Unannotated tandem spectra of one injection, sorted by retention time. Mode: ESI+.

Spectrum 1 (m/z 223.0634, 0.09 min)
| m/z | rel. int. |
|---|---|
| 223.0626 | 100 |
| 163.0752 | 15 |
| 149.0952 | 7 |
| 107.0666 | 7 |
| 177.0905 | 6 |

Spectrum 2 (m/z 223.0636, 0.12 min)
| m/z | rel. int. |
|---|---|
| 223.0620 | 100 |
| 205.1214 | 14 |
| 171.9218 | 8 |
| 149.0955 | 8 |
| 93.0479 | 8 |
| 195.0622 | 8 |
| 177.0901 | 7 |

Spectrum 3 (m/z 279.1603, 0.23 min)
| m/z | rel. int. |
|---|---|
| 149.0228 | 100 |
| 167.0340 | 20 |
| 264.1714 | 20 |
| 247.2410 | 15 |
| 101.9982 | 15 |
| 123.1165 | 14 |
| 279.1610 | 14 |
| 241.2547 | 14 |
| 87.0511 | 14 |
| 233.7910 | 13 |
| 109.9644 | 12 |
| 55.0583 | 11 |

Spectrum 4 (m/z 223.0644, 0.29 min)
| m/z | rel. int. |
|---|---|
| 223.0618 | 100 |
| 177.0904 | 19 |
| 123.0796 | 13 |
| 135.0425 | 10 |
| 190.9978 | 9 |
| 145.1460 | 9 |
| 122.1500 | 8 |

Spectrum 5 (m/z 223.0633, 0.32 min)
| m/z | rel. int. |
|---|---|
| 223.0606 | 100 |
| 177.0896 | 18 |
| 177.0539 | 16 |
| 205.0849 | 15 |
| 149.1313 | 11 |
| 149.0593 | 10 |
| 125.9500 | 10 |
| 195.1006 | 10 |
| 183.9201 | 10 |
| 159.1152 | 9 |
| 94.1246 | 9 |
| 72.9240 | 9 |
| 77.0116 | 9 |
| 114.8480 | 9 |

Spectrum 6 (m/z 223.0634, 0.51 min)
| m/z | rel. int. |
|---|---|
| 223.0612 | 100 |
| 205.0499 | 14 |
| 163.0752 | 14 |
| 177.0905 | 13 |
| 205.1219 | 13 |
| 177.1255 | 12 |
| 195.0645 | 9 |
| 127.1239 | 8 |
| 149.0434 | 7 |
| 101.9034 | 7 |

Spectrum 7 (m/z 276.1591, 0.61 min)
| m/z | rel. int. |
|---|---|
| 276.1599 | 100 |
| 258.1499 | 1 |

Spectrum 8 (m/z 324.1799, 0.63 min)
| m/z | rel. int. |
|---|---|
| 324.1819 | 100 |
| 192.1372 | 1 |
| 292.1392 | 1 |

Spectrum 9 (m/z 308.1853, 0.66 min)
| m/z | rel. int. |
|---|---|
| 308.1864 | 100 |
| 291.1354 | 1 |
| 291.0995 | 1 |
| 290.1393 | 1 |
| 277.1188 | 1 |
| 290.1772 | 1 |

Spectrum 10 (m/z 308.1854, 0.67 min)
| m/z | rel. int. |
|---|---|
| 308.1865 | 100 |
| 290.1383 | 1 |
| 290.1760 | 1 |
| 290.0990 | 1 |

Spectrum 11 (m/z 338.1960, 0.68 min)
| m/z | rel. int. |
|---|---|
| 338.1970 | 100 |
| 320.1148 | 3 |
| 292.1194 | 2 |
| 320.1524 | 2 |
| 320.0775 | 1 |
| 320.1927 | 1 |
| 274.1068 | 1 |
| 306.1553 | 1 |
| 306.1000 | 1 |
| 292.1555 | 1 |
| 321.1462 | 1 |
| 292.0771 | 1 |
| 278.1404 | 1 |
| 321.1117 | 1 |

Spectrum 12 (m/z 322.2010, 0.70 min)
| m/z | rel. int. |
|---|---|
| 322.2026 | 100 |
| 304.1221 | 2 |
| 304.1642 | 1 |
| 276.0837 | 1 |
| 304.0846 | 1 |
| 276.1240 | 1 |
| 277.1190 | 1 |
| 262.1101 | 1 |
| 304.1924 | 1 |
| 290.1025 | 1 |
| 260.1289 | 1 |
| 248.0946 | 1 |

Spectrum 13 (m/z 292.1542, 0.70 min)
| m/z | rel. int. |
|---|---|
| 292.1554 | 100 |
| 274.1466 | 2 |
| 274.1079 | 1 |
| 260.0933 | 1 |
| 274.1815 | 1 |
| 246.0773 | 1 |
| 126.0910 | 1 |
| 264.1234 | 1 |
| 232.0973 | 1 |
| 218.0819 | 1 |
| 274.0729 | 1 |
| 246.1123 | 1 |
| 248.1654 | 1 |
| 275.1401 | 1 |

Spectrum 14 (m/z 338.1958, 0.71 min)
| m/z | rel. int. |
|---|---|
| 338.1976 | 100 |
| 320.1161 | 3 |
| 306.1559 | 2 |
| 292.1171 | 2 |
| 320.0782 | 2 |
| 144.1020 | 1 |
| 278.1044 | 1 |
| 292.0824 | 1 |
| 302.1036 | 1 |
| 306.1014 | 1 |
| 262.1673 | 1 |
| 274.1084 | 1 |
| 246.0761 | 1 |
| 260.0907 | 1 |

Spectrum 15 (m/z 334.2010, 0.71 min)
| m/z | rel. int. |
|---|---|
| 334.2033 | 100 |
| 316.1248 | 2 |
| 316.1537 | 1 |
| 288.1275 | 1 |
| 302.1443 | 1 |
| 316.0871 | 1 |
| 288.0887 | 1 |
| 317.1141 | 1 |
| 316.1929 | 1 |
| 289.1167 | 1 |

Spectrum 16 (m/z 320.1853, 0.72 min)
| m/z | rel. int. |
|---|---|
| 320.1881 | 100 |
| 302.1432 | 1 |
| 302.1773 | 1 |
| 302.1090 | 1 |
| 292.1249 | 1 |
| 274.1104 | 1 |
| 260.0939 | 1 |
| 135.8712 | 1 |
| 203.0682 | 1 |

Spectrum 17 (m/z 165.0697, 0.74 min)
| m/z | rel. int. |
|---|---|
| 165.0687 | 100 |
| 137.0946 | 1 |
| 147.0794 | 1 |
| 123.0795 | 1 |
| 137.0585 | 1 |
| 119.0844 | 1 |
| 109.0640 | 1 |
| 141.0645 | 1 |

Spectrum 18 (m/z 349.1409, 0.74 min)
| m/z | rel. int. |
|---|---|
| 332.1165 | 100 |
| 332.0777 | 55 |
| 332.1563 | 45 |
| 314.1068 | 40 |
| 333.1446 | 39 |
| 304.0841 | 38 |
| 318.1386 | 38 |
| 290.1051 | 36 |
| 333.1104 | 33 |
| 332.1889 | 32 |
| 304.1186 | 30 |
| 305.1141 | 25 |
| 173.2052 | 25 |
| 269.0408 | 25 |

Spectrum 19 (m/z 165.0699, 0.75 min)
| m/z | rel. int. |
|---|---|
| 165.0687 | 100 |
| 123.0801 | 2 |
| 137.0586 | 1 |
| 147.0794 | 1 |
| 109.0644 | 1 |
| 137.0948 | 1 |
| 88.0645 | 1 |
| 147.0437 | 1 |
| 119.0846 | 1 |

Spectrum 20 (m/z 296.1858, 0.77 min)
| m/z | rel. int. |
|---|---|
| 296.1872 | 100 |
| 278.1230 | 3 |
| 278.1033 | 2 |
| 264.1071 | 2 |
| 278.0660 | 2 |
| 250.1066 | 1 |
| 60.9276 | 1 |
| 156.0165 | 1 |
| 240.9514 | 1 |
| 75.9059 | 1 |
| 282.0405 | 1 |
| 238.2404 | 1 |
| 236.0937 | 1 |
| 218.1659 | 1 |

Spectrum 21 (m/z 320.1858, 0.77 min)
| m/z | rel. int. |
|---|---|
| 320.1879 | 100 |
| 302.1073 | 3 |
| 302.1415 | 1 |
| 103.1413 | 1 |
| 303.1013 | 1 |
| 65.9699 | 1 |
| 87.9472 | 1 |
| 187.9532 | 1 |
| 189.0579 | 1 |
| 52.0784 | 1 |
| 108.1243 | 1 |
| 54.0855 | 1 |
| 152.0336 | 1 |
| 68.9938 | 1 |

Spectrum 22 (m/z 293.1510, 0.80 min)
| m/z | rel. int. |
|---|---|
| 262.1278 | 100 |
| 276.1241 | 89 |
| 112.9894 | 45 |
| 119.0252 | 42 |
| 163.8113 | 39 |
| 248.1263 | 37 |
| 270.8352 | 36 |
| 57.8889 | 36 |
| 90.0538 | 35 |
| 232.8307 | 35 |
| 211.7716 | 34 |

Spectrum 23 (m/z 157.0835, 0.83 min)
| m/z | rel. int. |
|---|---|
| 157.0833 | 100 |
| 142.0778 | 7 |
| 97.0285 | 5 |
| 129.0699 | 5 |
| 139.0750 | 5 |
| 111.0439 | 3 |
| 125.0229 | 3 |
| 147.0232 | 3 |
| 139.0378 | 3 |
| 72.9488 | 3 |
| 58.0288 | 3 |

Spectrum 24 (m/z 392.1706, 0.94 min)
| m/z | rel. int. |
|---|---|
| 375.1184 | 100 |
| 347.1232 | 59 |
| 375.1562 | 35 |
| 329.1078 | 27 |
| 357.1053 | 26 |
| 347.0846 | 23 |
| 375.0786 | 22 |
| 333.1052 | 21 |
| 349.1388 | 19 |
| 301.1088 | 18 |
| 361.1004 | 18 |
| 365.1343 | 16 |
| 287.0971 | 15 |
| 286.1053 | 14 |

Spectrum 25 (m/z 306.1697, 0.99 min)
| m/z | rel. int. |
|---|---|
| 306.1706 | 100 |
| 288.1204 | 3 |
| 288.0890 | 2 |
| 278.1036 | 2 |
| 260.0944 | 2 |
| 130.0860 | 1 |
| 289.1183 | 1 |
| 246.0758 | 1 |
| 148.0729 | 1 |
| 232.0961 | 1 |
| 244.0970 | 1 |
| 262.1219 | 1 |
| 232.0607 | 1 |
| 288.0566 | 1 |

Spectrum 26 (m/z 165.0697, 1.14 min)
| m/z | rel. int. |
|---|---|
| 165.0688 | 100 |
| 137.0594 | 2 |
| 137.0956 | 1 |
| 147.0793 | 1 |
| 119.0846 | 1 |
| 123.0794 | 1 |
| 109.0638 | 1 |
| 141.0647 | 1 |

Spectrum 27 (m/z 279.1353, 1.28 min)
| m/z | rel. int. |
|---|---|
| 262.1049 | 100 |
| 262.1435 | 64 |
| 234.0759 | 61 |
| 262.0702 | 60 |
| 234.1116 | 35 |
| 248.0905 | 31 |
| 263.1015 | 30 |
| 206.0789 | 27 |
| 262.1795 | 26 |
| 220.0972 | 26 |
| 236.1259 | 24 |
| 252.0845 | 22 |
| 218.1174 | 21 |
| 192.1014 | 20 |

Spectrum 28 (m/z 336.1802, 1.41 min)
| m/z | rel. int. |
|---|---|
| 336.1826 | 100 |
| 318.1020 | 5 |
| 318.1361 | 4 |
| 290.1079 | 2 |
| 319.1266 | 2 |
| 180.1017 | 2 |
| 308.1122 | 2 |
| 291.1357 | 2 |
| 290.1449 | 1 |
| 272.0931 | 1 |
| 244.0968 | 1 |
| 291.0984 | 1 |
| 276.0951 | 1 |
| 300.1268 | 1 |

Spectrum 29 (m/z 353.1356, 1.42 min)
| m/z | rel. int. |
|---|---|
| 353.1367 | 100 |
| 335.1264 | 27 |
| 335.0890 | 12 |
| 307.1307 | 11 |
| 307.0945 | 7 |
| 293.1113 | 6 |
| 317.1120 | 6 |
| 336.1043 | 6 |
| 279.0995 | 5 |
| 289.1162 | 5 |
| 308.1129 | 4 |
| 321.1100 | 4 |
| 309.1470 | 4 |
| 335.1615 | 4 |

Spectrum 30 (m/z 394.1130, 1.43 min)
| m/z | rel. int. |
|---|---|
| 377.1351 | 100 |
| 377.1010 | 57 |
| 349.1032 | 47 |
| 349.1419 | 39 |
| 359.1228 | 28 |
| 363.1202 | 22 |
| 331.0910 | 21 |
| 331.1277 | 20 |
| 333.1441 | 19 |
| 335.1259 | 18 |
| 378.1222 | 17 |
| 321.1079 | 16 |
| 350.1280 | 16 |
| 317.1143 | 15 |

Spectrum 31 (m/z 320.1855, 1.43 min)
| m/z | rel. int. |
|---|---|
| 320.1870 | 100 |
| 302.1083 | 4 |
| 274.1120 | 3 |
| 292.1159 | 2 |
| 303.0992 | 2 |
| 302.1432 | 2 |
| 303.1346 | 2 |
| 274.0715 | 2 |
| 302.0701 | 1 |
| 259.1080 | 1 |
| 275.1382 | 1 |
| 275.1035 | 1 |
| 246.1131 | 1 |
| 144.1019 | 1 |

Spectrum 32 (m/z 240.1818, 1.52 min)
| m/z | rel. int. |
|---|---|
| 222.1134 | 100 |
| 194.0810 | 95 |
| 89.0594 | 92 |
| 212.1075 | 92 |
| 133.0860 | 83 |
| 195.1219 | 74 |
| 222.0761 | 74 |
| 222.1495 | 70 |
| 194.1170 | 68 |
| 223.1078 | 66 |
| 181.0961 | 64 |
| 222.0394 | 60 |
| 158.9135 | 43 |
| 226.7853 | 40 |

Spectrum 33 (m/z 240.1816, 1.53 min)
| m/z | rel. int. |
|---|---|
| 195.1215 | 100 |
| 212.0705 | 93 |
| 194.0801 | 80 |
| 222.1120 | 73 |
| 212.1064 | 70 |
| 222.0754 | 67 |
| 222.1489 | 56 |
| 181.0965 | 40 |
| 180.1006 | 38 |
| 81.8721 | 37 |
| 196.0914 | 35 |
| 76.9268 | 35 |
| 179.2133 | 35 |
| 133.0733 | 34 |

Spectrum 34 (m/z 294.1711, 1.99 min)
| m/z | rel. int. |
|---|---|
| 294.1717 | 100 |
| 276.0829 | 4 |
| 276.1210 | 3 |
| 248.0900 | 3 |
| 277.1165 | 2 |
| 266.1002 | 1 |
| 248.1261 | 1 |
| 230.0803 | 1 |
| 220.0947 | 1 |
| 262.1082 | 1 |
| 249.1244 | 1 |
| 234.0760 | 1 |
| 250.1077 | 1 |
| 234.1140 | 1 |

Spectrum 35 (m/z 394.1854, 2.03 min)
| m/z | rel. int. |
|---|---|
| 377.1353 | 100 |
| 349.1395 | 40 |
| 377.0965 | 34 |
| 359.1230 | 31 |
| 335.1237 | 26 |
| 363.1179 | 25 |
| 331.1272 | 25 |
| 349.1019 | 21 |
| 378.1153 | 17 |
| 394.1821 | 17 |
| 377.1725 | 16 |
| 332.1112 | 15 |
| 345.1068 | 15 |
| 331.0871 | 13 |

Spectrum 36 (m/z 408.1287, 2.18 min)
| m/z | rel. int. |
|---|---|
| 391.1522 | 100 |
| 391.1084 | 71 |
| 363.1169 | 54 |
| 377.1353 | 41 |
| 345.1061 | 40 |
| 363.1586 | 34 |
| 373.1394 | 33 |
| 349.1385 | 28 |
| 335.1250 | 24 |
| 349.1020 | 24 |
| 345.1455 | 24 |
| 377.0962 | 19 |
| 373.0980 | 19 |
| 331.1278 | 19 |

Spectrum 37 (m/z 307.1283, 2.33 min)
| m/z | rel. int. |
|---|---|
| 307.1299 | 100 |
| 289.1183 | 11 |
| 261.1232 | 5 |
| 262.1057 | 3 |
| 290.1031 | 3 |
| 275.1025 | 3 |
| 289.0825 | 3 |
| 289.1549 | 3 |
| 263.1382 | 2 |
| 247.1084 | 2 |
| 279.1321 | 2 |
| 279.1033 | 2 |
| 246.1105 | 1 |
| 245.1273 | 1 |

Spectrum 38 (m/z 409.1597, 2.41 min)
| m/z | rel. int. |
|---|---|
| 409.1577 | 100 |
| 391.1522 | 39 |
| 391.1122 | 19 |
| 363.1189 | 16 |
| 377.1364 | 16 |
| 373.1405 | 12 |
| 349.1408 | 10 |
| 363.1567 | 10 |
| 345.1067 | 9 |
| 345.1402 | 8 |
| 349.1028 | 7 |
| 335.1251 | 7 |
| 319.1276 | 6 |
| 377.0966 | 6 |

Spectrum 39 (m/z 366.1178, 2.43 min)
| m/z | rel. int. |
|---|---|
| 349.1389 | 100 |
| 349.1018 | 40 |
| 335.1232 | 31 |
| 321.1432 | 28 |
| 307.1284 | 25 |
| 321.1067 | 24 |
| 331.1270 | 19 |
| 350.1244 | 17 |
| 349.1772 | 16 |
| 322.1247 | 16 |
| 303.1319 | 16 |
| 335.0862 | 14 |
| 305.1498 | 13 |
| 304.1169 | 12 |

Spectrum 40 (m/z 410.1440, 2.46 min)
| m/z | rel. int. |
|---|---|
| 393.1272 | 100 |
| 393.1742 | 62 |
| 365.1373 | 59 |
| 375.1214 | 49 |
| 347.1255 | 45 |
| 351.1216 | 40 |
| 379.1165 | 38 |
| 333.1076 | 37 |
| 361.1055 | 27 |
| 379.1549 | 25 |
| 366.1214 | 24 |
| 337.1407 | 22 |
| 348.1107 | 19 |
| 375.1575 | 18 |

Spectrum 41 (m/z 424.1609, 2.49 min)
| m/z | rel. int. |
|---|---|
| 407.1449 | 100 |
| 393.1292 | 53 |
| 379.1521 | 49 |
| 389.1335 | 43 |
| 365.1371 | 35 |
| 361.1397 | 34 |
| 375.1212 | 30 |
| 347.1249 | 30 |
| 407.1058 | 21 |
| 379.1092 | 21 |
| 351.1194 | 18 |
| 343.1291 | 18 |
| 361.1015 | 18 |
| 365.1001 | 17 |

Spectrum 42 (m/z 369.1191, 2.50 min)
| m/z | rel. int. |
|---|---|
| 351.1201 | 100 |
| 351.1516 | 72 |
| 323.1234 | 53 |
| 337.1028 | 51 |
| 337.1397 | 40 |
| 309.1071 | 37 |
| 333.1063 | 29 |
| 309.1439 | 26 |
| 305.1083 | 24 |
| 352.1021 | 22 |
| 333.1453 | 20 |
| 291.0959 | 20 |
| 279.1339 | 19 |
| 319.1272 | 19 |

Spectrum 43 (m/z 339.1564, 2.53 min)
| m/z | rel. int. |
|---|---|
| 339.1556 | 100 |
| 321.1437 | 18 |
| 321.1073 | 16 |
| 307.1282 | 9 |
| 293.1125 | 8 |
| 294.1326 | 6 |
| 293.1485 | 6 |
| 322.1283 | 6 |
| 279.0992 | 4 |
| 279.1323 | 4 |
| 307.0925 | 3 |
| 303.1321 | 3 |
| 276.1218 | 3 |
| 277.1180 | 3 |

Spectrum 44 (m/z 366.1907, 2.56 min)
| m/z | rel. int. |
|---|---|
| 366.1910 | 100 |
| 349.1399 | 35 |
| 335.1236 | 17 |
| 349.1024 | 14 |
| 321.1433 | 10 |
| 307.1282 | 10 |
| 321.1073 | 9 |
| 331.1271 | 8 |
| 350.1244 | 7 |
| 349.1767 | 7 |
| 293.1130 | 6 |
| 322.1266 | 5 |
| 335.0880 | 5 |
| 303.1306 | 5 |

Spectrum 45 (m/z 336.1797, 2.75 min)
| m/z | rel. int. |
|---|---|
| 336.1815 | 100 |
| 319.1292 | 58 |
| 305.1137 | 30 |
| 291.1335 | 21 |
| 277.1185 | 16 |
| 319.1661 | 14 |
| 292.1161 | 11 |
| 320.1112 | 11 |
| 319.0932 | 8 |
| 293.1495 | 8 |
| 309.1457 | 7 |
| 291.0987 | 7 |
| 274.1060 | 7 |
| 301.1192 | 7 |

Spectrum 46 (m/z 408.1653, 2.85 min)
| m/z | rel. int. |
|---|---|
| 391.1500 | 100 |
| 377.1347 | 70 |
| 363.1547 | 41 |
| 408.1674 | 38 |
| 349.1400 | 38 |
| 391.1118 | 34 |
| 363.1203 | 32 |
| 373.1390 | 30 |
| 359.1239 | 26 |
| 335.1235 | 23 |
| 345.1424 | 22 |
| 392.1318 | 21 |
| 331.1273 | 20 |
| 349.1021 | 19 |

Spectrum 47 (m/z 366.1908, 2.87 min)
| m/z | rel. int. |
|---|---|
| 366.1930 | 100 |
| 349.1411 | 18 |
| 335.1256 | 9 |
| 321.1461 | 6 |
| 307.1299 | 6 |
| 349.1784 | 5 |
| 349.1034 | 4 |
| 317.1119 | 3 |
| 350.1223 | 3 |
| 322.1275 | 3 |
| 289.1192 | 3 |
| 293.1146 | 3 |
| 331.1272 | 3 |
| 321.1110 | 2 |

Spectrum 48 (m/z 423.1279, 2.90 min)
| m/z | rel. int. |
|---|---|
| 423.1290 | 100 |
| 405.1692 | 34 |
| 405.1215 | 29 |
| 377.1322 | 20 |
| 391.1512 | 19 |
| 391.1089 | 17 |
| 359.1223 | 15 |
| 363.1177 | 14 |
| 387.1560 | 11 |
| 363.1550 | 10 |
| 349.1417 | 10 |
| 331.1257 | 10 |
| 373.1421 | 9 |
| 373.0977 | 9 |

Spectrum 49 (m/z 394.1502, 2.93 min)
| m/z | rel. int. |
|---|---|
| 377.1325 | 100 |
| 363.1206 | 64 |
| 377.1725 | 62 |
| 349.1402 | 49 |
| 335.1252 | 44 |
| 331.1287 | 30 |
| 363.1573 | 30 |
| 317.1120 | 28 |
| 345.1096 | 26 |
| 359.1223 | 23 |
| 394.1510 | 23 |
| 321.1088 | 17 |
| 333.1453 | 15 |
| 332.1130 | 14 |

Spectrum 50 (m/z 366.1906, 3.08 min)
| m/z | rel. int. |
|---|---|
| 366.1924 | 100 |
| 349.1406 | 17 |
| 335.1252 | 11 |
| 349.1781 | 6 |
| 307.1285 | 5 |
| 321.1452 | 5 |
| 289.1188 | 3 |
| 317.1107 | 3 |
| 322.1302 | 3 |
| 303.1321 | 3 |
| 293.1142 | 3 |
| 350.1205 | 3 |
| 305.1551 | 3 |
| 331.1289 | 3 |

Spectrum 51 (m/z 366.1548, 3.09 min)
| m/z | rel. int. |
|---|---|
| 366.1562 | 100 |
| 349.1396 | 60 |
| 335.1238 | 39 |
| 349.1779 | 24 |
| 307.1286 | 23 |
| 321.1439 | 21 |
| 322.1260 | 12 |
| 317.1125 | 12 |
| 350.1227 | 11 |
| 335.1602 | 11 |
| 331.1270 | 11 |
| 289.1197 | 10 |
| 348.1409 | 10 |
| 293.1120 | 9 |

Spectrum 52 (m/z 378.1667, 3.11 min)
| m/z | rel. int. |
|---|---|
| 361.1418 | 100 |
| 347.1255 | 57 |
| 361.1802 | 54 |
| 347.1651 | 52 |
| 333.1434 | 42 |
| 360.1492 | 37 |
| 319.1305 | 36 |
| 280.1924 | 36 |
| 281.1953 | 30 |
| 360.1846 | 28 |
| 346.1310 | 24 |
| 360.1083 | 24 |
| 361.1005 | 20 |
| 362.1246 | 18 |

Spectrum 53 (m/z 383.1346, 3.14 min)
| m/z | rel. int. |
|---|---|
| 365.1379 | 100 |
| 365.1725 | 86 |
| 351.1227 | 82 |
| 323.1273 | 67 |
| 337.1412 | 61 |
| 333.1104 | 38 |
| 309.1124 | 36 |
| 351.1574 | 34 |
| 319.1310 | 34 |
| 364.1448 | 34 |
| 305.1138 | 30 |
| 347.1260 | 26 |
| 338.1244 | 24 |
| 333.1478 | 23 |

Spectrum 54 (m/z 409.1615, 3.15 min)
| m/z | rel. int. |
|---|---|
| 391.1475 | 100 |
| 377.1309 | 52 |
| 349.1381 | 50 |
| 391.1937 | 48 |
| 359.1242 | 33 |
| 363.1552 | 30 |
| 335.1268 | 28 |
| 390.1929 | 27 |
| 345.1425 | 25 |
| 377.1731 | 22 |
| 331.1295 | 22 |
| 303.1342 | 21 |
| 377.0958 | 16 |
| 373.1415 | 15 |

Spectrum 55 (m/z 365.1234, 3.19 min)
| m/z | rel. int. |
|---|---|
| 347.1616 | 100 |
| 347.1234 | 71 |
| 333.1456 | 56 |
| 333.1085 | 42 |
| 305.1131 | 37 |
| 305.1496 | 27 |
| 319.1355 | 27 |
| 337.1389 | 22 |
| 291.1354 | 22 |
| 319.1606 | 21 |
| 348.1449 | 16 |
| 315.0983 | 15 |
| 301.1152 | 14 |
| 321.1818 | 13 |

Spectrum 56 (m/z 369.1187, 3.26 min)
| m/z | rel. int. |
|---|---|
| 296.1120 | 100 |
| 252.1222 | 97 |
| 352.1387 | 65 |
| 338.1231 | 57 |
| 320.1121 | 35 |
| 310.1277 | 33 |
| 324.1434 | 27 |
| 334.1278 | 26 |
| 292.1170 | 25 |
| 278.1021 | 25 |
| 352.1751 | 25 |
| 352.1022 | 20 |
| 274.1069 | 20 |
| 306.1334 | 18 |

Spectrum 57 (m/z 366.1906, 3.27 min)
| m/z | rel. int. |
|---|---|
| 366.1924 | 100 |
| 349.1409 | 9 |
| 335.1255 | 6 |
| 349.1787 | 5 |
| 307.1296 | 4 |
| 321.1461 | 4 |
| 335.1619 | 3 |
| 317.1160 | 2 |
| 350.1273 | 2 |
| 293.1138 | 2 |
| 348.1474 | 2 |
| 289.1190 | 2 |
| 321.1089 | 2 |
| 322.1299 | 1 |

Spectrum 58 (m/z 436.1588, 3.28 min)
| m/z | rel. int. |
|---|---|
| 419.1801 | 100 |
| 405.1658 | 81 |
| 419.1410 | 64 |
| 77.0103 | 31 |
| 393.1643 | 31 |
| 362.2105 | 31 |
| 377.1740 | 29 |
| 264.9715 | 29 |
| 125.0625 | 28 |
| 142.1265 | 27 |
| 301.1195 | 27 |
| 244.1981 | 27 |
| 65.0266 | 26 |
| 54.0093 | 25 |

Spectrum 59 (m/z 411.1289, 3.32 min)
| m/z | rel. int. |
|---|---|
| 411.1315 | 100 |
| 393.1692 | 51 |
| 379.1531 | 32 |
| 393.1240 | 21 |
| 365.1727 | 17 |
| 351.1577 | 16 |
| 337.1419 | 16 |
| 375.1617 | 15 |
| 351.1218 | 15 |
| 361.1452 | 15 |
| 392.1374 | 15 |
| 333.1116 | 14 |
| 347.1633 | 12 |
| 348.1463 | 11 |

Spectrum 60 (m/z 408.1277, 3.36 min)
| m/z | rel. int. |
|---|---|
| 391.1494 | 100 |
| 377.1322 | 52 |
| 349.1416 | 37 |
| 363.1571 | 37 |
| 391.1898 | 36 |
| 335.1252 | 35 |
| 377.1722 | 23 |
| 331.1294 | 22 |
| 359.1264 | 20 |
| 345.1435 | 19 |
| 60.0559 | 17 |
| 124.0753 | 12 |
| 300.2123 | 12 |
| 305.1122 | 12 |

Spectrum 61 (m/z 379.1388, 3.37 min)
| m/z | rel. int. |
|---|---|
| 361.1783 | 100 |
| 361.1434 | 75 |
| 360.1458 | 66 |
| 360.1811 | 50 |
| 347.1267 | 49 |
| 333.1432 | 45 |
| 319.1318 | 35 |
| 347.1633 | 34 |
| 319.1677 | 34 |
| 346.1339 | 34 |
| 318.1354 | 30 |
| 332.1871 | 27 |
| 125.8774 | 21 |
| 334.1292 | 20 |

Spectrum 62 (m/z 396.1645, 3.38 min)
| m/z | rel. int. |
|---|---|
| 379.1509 | 100 |
| 365.1346 | 97 |
| 337.1405 | 54 |
| 347.1238 | 49 |
| 319.1291 | 44 |
| 396.1672 | 44 |
| 323.1250 | 43 |
| 351.1580 | 35 |
| 379.1877 | 30 |
| 361.1416 | 25 |
| 334.1281 | 23 |
| 352.1385 | 22 |
| 351.1142 | 22 |
| 305.1169 | 21 |

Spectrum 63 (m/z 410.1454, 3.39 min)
| m/z | rel. int. |
|---|---|
| 393.1705 | 100 |
| 379.1534 | 86 |
| 365.1356 | 55 |
| 365.1751 | 50 |
| 375.1597 | 46 |
| 393.1307 | 46 |
| 337.1432 | 42 |
| 351.1577 | 42 |
| 351.1206 | 39 |
| 379.1162 | 38 |
| 319.1313 | 35 |
| 366.1585 | 31 |
| 288.1240 | 31 |
| 333.1471 | 29 |

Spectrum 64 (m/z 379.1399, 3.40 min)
| m/z | rel. int. |
|---|---|
| 361.1403 | 100 |
| 361.1784 | 67 |
| 333.1430 | 51 |
| 360.1450 | 48 |
| 347.1582 | 48 |
| 360.1812 | 45 |
| 319.1298 | 42 |
| 347.1237 | 34 |
| 290.1407 | 34 |
| 262.1169 | 25 |
| 334.1271 | 24 |
| 361.2979 | 22 |
| 305.1515 | 22 |
| 346.1330 | 21 |

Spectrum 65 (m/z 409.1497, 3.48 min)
| m/z | rel. int. |
|---|---|
| 409.1552 | 100 |
| 391.1466 | 14 |
| 391.1941 | 13 |
| 377.1363 | 11 |
| 349.1350 | 11 |
| 335.1248 | 8 |
| 363.1565 | 7 |
| 377.1738 | 6 |
| 359.1234 | 5 |
| 331.1293 | 5 |
| 349.1030 | 5 |
| 286.9558 | 3 |
| 214.0932 | 3 |
| 319.0106 | 3 |

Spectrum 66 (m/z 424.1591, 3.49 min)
| m/z | rel. int. |
|---|---|
| 407.1843 | 100 |
| 406.1579 | 99 |
| 406.2247 | 87 |
| 364.1429 | 82 |
| 392.1401 | 78 |
| 378.1581 | 61 |
| 379.1495 | 60 |
| 347.1277 | 60 |
| 393.1690 | 59 |
| 348.1112 | 47 |
| 407.1386 | 46 |
| 360.1163 | 39 |
| 388.2176 | 37 |
| 361.1465 | 37 |

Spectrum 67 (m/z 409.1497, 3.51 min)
| m/z | rel. int. |
|---|---|
| 409.1558 | 100 |
| 391.1526 | 13 |
| 391.1854 | 11 |
| 377.1374 | 10 |
| 349.1394 | 7 |
| 363.1591 | 6 |
| 331.1321 | 6 |
| 359.1267 | 5 |
| 365.1220 | 5 |
| 259.8217 | 3 |
| 224.2523 | 3 |
| 53.9098 | 3 |
| 142.9489 | 3 |
| 65.0037 | 3 |

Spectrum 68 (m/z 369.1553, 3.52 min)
| m/z | rel. int. |
|---|---|
| 352.1398 | 100 |
| 338.1243 | 87 |
| 278.1018 | 69 |
| 292.1179 | 51 |
| 320.1136 | 51 |
| 310.1285 | 51 |
| 334.1288 | 43 |
| 324.1452 | 38 |
| 352.1755 | 37 |
| 306.1342 | 31 |
| 306.0992 | 21 |
| 338.0881 | 21 |
| 352.1030 | 19 |
| 274.1062 | 18 |

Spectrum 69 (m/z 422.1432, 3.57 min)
| m/z | rel. int. |
|---|---|
| 405.1666 | 100 |
| 391.1514 | 69 |
| 373.1405 | 55 |
| 363.1574 | 38 |
| 363.1195 | 36 |
| 182.8411 | 36 |
| 168.8686 | 34 |
| 312.1799 | 32 |
| 222.0792 | 31 |
| 420.0988 | 30 |
| 379.2178 | 29 |
| 64.0583 | 29 |
| 83.9525 | 27 |
| 51.0381 | 27 |

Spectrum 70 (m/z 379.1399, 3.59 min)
| m/z | rel. int. |
|---|---|
| 361.1771 | 100 |
| 361.1390 | 72 |
| 347.1246 | 63 |
| 360.1805 | 60 |
| 333.1431 | 56 |
| 347.1620 | 49 |
| 319.1276 | 33 |
| 247.0233 | 29 |
| 322.1793 | 27 |
| 167.0969 | 27 |
| 77.8754 | 27 |
| 124.8763 | 26 |
| 110.8583 | 25 |
| 54.0531 | 22 |

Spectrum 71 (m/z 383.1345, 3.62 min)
| m/z | rel. int. |
|---|---|
| 383.1314 | 100 |
| 364.1377 | 42 |
| 364.1785 | 30 |
| 365.1775 | 24 |
| 322.1297 | 23 |
| 350.1180 | 23 |
| 323.1262 | 22 |
| 365.1388 | 21 |
| 304.1180 | 21 |
| 336.1435 | 21 |
| 351.1180 | 19 |
| 332.1142 | 15 |
| 308.1124 | 14 |
| 351.1564 | 14 |

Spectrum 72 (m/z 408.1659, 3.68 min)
| m/z | rel. int. |
|---|---|
| 391.1495 | 100 |
| 391.1904 | 86 |
| 377.1741 | 62 |
| 89.9529 | 43 |
| 121.0399 | 41 |
| 158.9333 | 41 |
| 333.3164 | 40 |
| 335.1200 | 38 |
| 67.8922 | 38 |
| 122.1287 | 37 |
| 374.1293 | 37 |
| 184.0355 | 36 |
| 395.6604 | 36 |
| 168.0260 | 35 |

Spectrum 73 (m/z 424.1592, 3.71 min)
| m/z | rel. int. |
|---|---|
| 407.1863 | 100 |
| 393.1292 | 77 |
| 407.1448 | 61 |
| 393.1688 | 56 |
| 351.1570 | 55 |
| 406.2255 | 51 |
| 392.1377 | 44 |
| 365.1356 | 41 |
| 365.1750 | 33 |
| 363.1415 | 31 |
| 380.1313 | 30 |
| 322.9927 | 30 |
| 162.8676 | 29 |
| 93.9799 | 28 |

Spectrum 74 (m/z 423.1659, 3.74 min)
| m/z | rel. int. |
|---|---|
| 423.1719 | 100 |
| 405.1641 | 10 |
| 182.2364 | 6 |
| 405.1125 | 6 |
| 391.1506 | 5 |
| 321.2126 | 5 |
| 295.2595 | 5 |
| 275.0504 | 4 |
| 238.8784 | 4 |
| 60.0554 | 4 |
| 318.2681 | 4 |
| 181.8614 | 4 |
| 90.8698 | 4 |
| 352.3492 | 4 |

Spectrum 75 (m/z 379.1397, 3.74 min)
| m/z | rel. int. |
|---|---|
| 379.1452 | 100 |
| 361.1774 | 15 |
| 361.1377 | 12 |
| 347.1240 | 10 |
| 319.1286 | 10 |
| 347.1613 | 8 |
| 333.1427 | 7 |
| 319.1677 | 7 |
| 371.8560 | 4 |
| 333.1825 | 4 |
| 195.1130 | 3 |
| 255.1009 | 3 |
| 250.7754 | 3 |
| 165.9506 | 3 |

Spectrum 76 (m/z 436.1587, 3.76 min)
| m/z | rel. int. |
|---|---|
| 419.1384 | 100 |
| 419.1830 | 94 |
| 391.1500 | 78 |
| 363.1181 | 57 |
| 419.2253 | 47 |
| 112.9887 | 46 |
| 97.9640 | 43 |
| 142.0365 | 42 |
| 191.1651 | 41 |
| 90.9804 | 41 |
| 69.0304 | 40 |

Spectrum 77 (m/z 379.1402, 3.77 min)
| m/z | rel. int. |
|---|---|
| 379.1452 | 100 |
| 361.1361 | 11 |
| 361.1779 | 10 |
| 333.1460 | 6 |
| 347.1612 | 6 |
| 319.1298 | 5 |
| 347.1241 | 5 |
| 100.0933 | 4 |
| 365.7237 | 4 |
| 310.9263 | 3 |
| 358.1066 | 3 |
| 185.0612 | 3 |
| 128.0025 | 3 |
| 360.2168 | 3 |

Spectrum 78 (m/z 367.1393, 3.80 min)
| m/z | rel. int. |
|---|---|
| 335.1252 | 100 |
| 349.1402 | 96 |
| 349.1768 | 60 |
| 307.1285 | 55 |
| 335.1596 | 46 |
| 321.1480 | 45 |
| 293.1127 | 29 |
| 293.1503 | 29 |
| 317.1142 | 29 |
| 289.1166 | 25 |
| 306.1327 | 23 |
| 350.1225 | 19 |
| 350.1588 | 18 |
| 247.0965 | 17 |

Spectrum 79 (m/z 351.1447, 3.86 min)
| m/z | rel. int. |
|---|---|
| 319.1285 | 100 |
| 333.1428 | 85 |
| 291.1320 | 48 |
| 305.1461 | 34 |
| 334.1275 | 29 |
| 277.1202 | 29 |
| 333.1819 | 26 |
| 287.1258 | 20 |
| 306.1324 | 20 |
| 245.1155 | 19 |
| 319.1655 | 17 |
| 301.1161 | 17 |
| 273.1164 | 17 |
| 319.0917 | 17 |

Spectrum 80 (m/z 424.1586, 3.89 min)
| m/z | rel. int. |
|---|---|
| 365.1810 | 100 |
| 396.7680 | 83 |
| 102.9710 | 83 |
| 132.8463 | 80 |
| 148.0170 | 80 |
| 181.8060 | 79 |
| 226.1769 | 77 |
| 124.9756 | 75 |

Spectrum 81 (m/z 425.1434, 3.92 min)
| m/z | rel. int. |
|---|---|
| 425.1397 | 100 |
| 125.8771 | 7 |
| 250.0480 | 6 |
| 115.1455 | 6 |
| 245.7963 | 6 |
| 185.0258 | 6 |
| 337.3303 | 6 |
| 157.9705 | 6 |
| 377.4437 | 6 |
| 254.7215 | 6 |
| 233.9121 | 6 |
| 325.9689 | 6 |
| 194.1379 | 6 |
| 67.9739 | 5 |

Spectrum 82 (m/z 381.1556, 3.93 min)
| m/z | rel. int. |
|---|---|
| 363.1945 | 100 |
| 363.1572 | 97 |
| 362.1646 | 90 |
| 321.1509 | 89 |
| 349.1426 | 88 |
| 349.1795 | 81 |
| 348.1480 | 81 |
| 169.0055 | 69 |
| 348.1109 | 46 |
| 92.0179 | 40 |
| 138.8628 | 40 |
| 173.2197 | 39 |
| 62.0461 | 38 |
| 181.0454 | 37 |

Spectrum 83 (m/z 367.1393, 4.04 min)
| m/z | rel. int. |
|---|---|
| 335.1245 | 100 |
| 349.1413 | 88 |
| 307.1292 | 70 |
| 349.1796 | 67 |
| 335.1611 | 61 |
| 321.1428 | 48 |
| 293.1143 | 42 |
| 289.1132 | 29 |
| 317.1125 | 29 |
| 243.0999 | 28 |
| 293.1507 | 26 |
| 303.1277 | 26 |
| 322.1281 | 21 |
| 261.1119 | 20 |

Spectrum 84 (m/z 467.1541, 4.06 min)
| m/z | rel. int. |
|---|---|
| 467.1485 | 100 |
| 449.1506 | 6 |
| 406.1547 | 5 |
| 423.1707 | 5 |
| 51.9059 | 4 |
| 374.1234 | 4 |
| 197.8364 | 3 |
| 224.2847 | 3 |
| 288.1222 | 3 |
| 182.8427 | 3 |
| 114.8491 | 3 |
| 461.8607 | 3 |
| 351.0948 | 3 |
| 119.8597 | 3 |

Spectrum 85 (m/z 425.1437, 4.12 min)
| m/z | rel. int. |
|---|---|
| 393.1252 | 100 |
| 407.1805 | 63 |
| 333.1898 | 60 |
| 399.3955 | 60 |
| 242.1252 | 58 |
| 288.9366 | 56 |
| 260.0909 | 55 |
| 240.8453 | 53 |
| 270.2241 | 53 |
| 365.1348 | 52 |
| 73.9804 | 49 |
| 85.0943 | 49 |
| 279.1573 | 48 |
| 95.8858 | 48 |

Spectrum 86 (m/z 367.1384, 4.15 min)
| m/z | rel. int. |
|---|---|
| 335.1257 | 100 |
| 349.1400 | 83 |
| 335.1626 | 81 |
| 307.1311 | 76 |
| 321.1443 | 49 |
| 349.1831 | 48 |
| 293.1516 | 45 |
| 293.1152 | 38 |
| 317.1129 | 37 |
| 322.1288 | 25 |
| 289.1151 | 24 |
| 265.1205 | 24 |
| 331.1228 | 21 |
| 307.1656 | 21 |

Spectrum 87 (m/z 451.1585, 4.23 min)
| m/z | rel. int. |
|---|---|
| 451.1619 | 100 |
| 433.1938 | 4 |
| 433.1108 | 3 |
| 99.9717 | 2 |
| 111.9356 | 2 |
| 346.2262 | 2 |
| 167.9922 | 2 |
| 316.6899 | 2 |
| 273.8725 | 2 |
| 73.9233 | 2 |
| 66.0066 | 2 |

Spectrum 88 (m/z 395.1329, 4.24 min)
| m/z | rel. int. |
|---|---|
| 395.1272 | 100 |
| 363.1594 | 9 |
| 377.1748 | 7 |
| 363.1220 | 6 |
| 321.1461 | 5 |
| 335.1618 | 5 |
| 335.1274 | 5 |
| 377.1268 | 5 |
| 321.1098 | 3 |
| 349.1763 | 3 |
| 351.1429 | 3 |
| 349.1336 | 3 |
| 333.1324 | 3 |
| 367.1551 | 2 |

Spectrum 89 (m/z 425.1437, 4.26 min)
| m/z | rel. int. |
|---|---|
| 224.9097 | 100 |
| 326.0750 | 95 |
| 87.9159 | 82 |
| 224.9306 | 82 |
| 76.9713 | 80 |
| 358.0266 | 77 |
| 116.0754 | 72 |

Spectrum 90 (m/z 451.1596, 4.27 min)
| m/z | rel. int. |
|---|---|
| 451.1621 | 100 |
| 433.1530 | 6 |
| 433.2017 | 3 |
| 101.0029 | 2 |
| 262.3080 | 2 |
| 419.0995 | 2 |
| 429.1294 | 2 |
| 356.8355 | 2 |
| 202.2063 | 2 |
| 139.9678 | 2 |
| 213.0903 | 2 |
| 163.9028 | 2 |
| 312.3071 | 2 |
| 63.0935 | 2 |

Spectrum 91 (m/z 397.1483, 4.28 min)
| m/z | rel. int. |
|---|---|
| 397.1514 | 100 |
| 365.1403 | 13 |
| 337.1437 | 13 |
| 379.1524 | 11 |
| 351.1614 | 10 |
| 379.1899 | 10 |
| 365.1734 | 9 |
| 323.1286 | 7 |
| 347.1263 | 7 |
| 333.1436 | 7 |
| 337.1859 | 6 |
| 323.1626 | 6 |
| 351.1258 | 6 |
| 361.1436 | 6 |

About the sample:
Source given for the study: environmental samples
Mass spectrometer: Q Exactive
Setting: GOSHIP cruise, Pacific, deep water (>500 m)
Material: deep seawater dissolved organic matter
Project: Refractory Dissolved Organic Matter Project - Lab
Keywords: dissolved organic matter
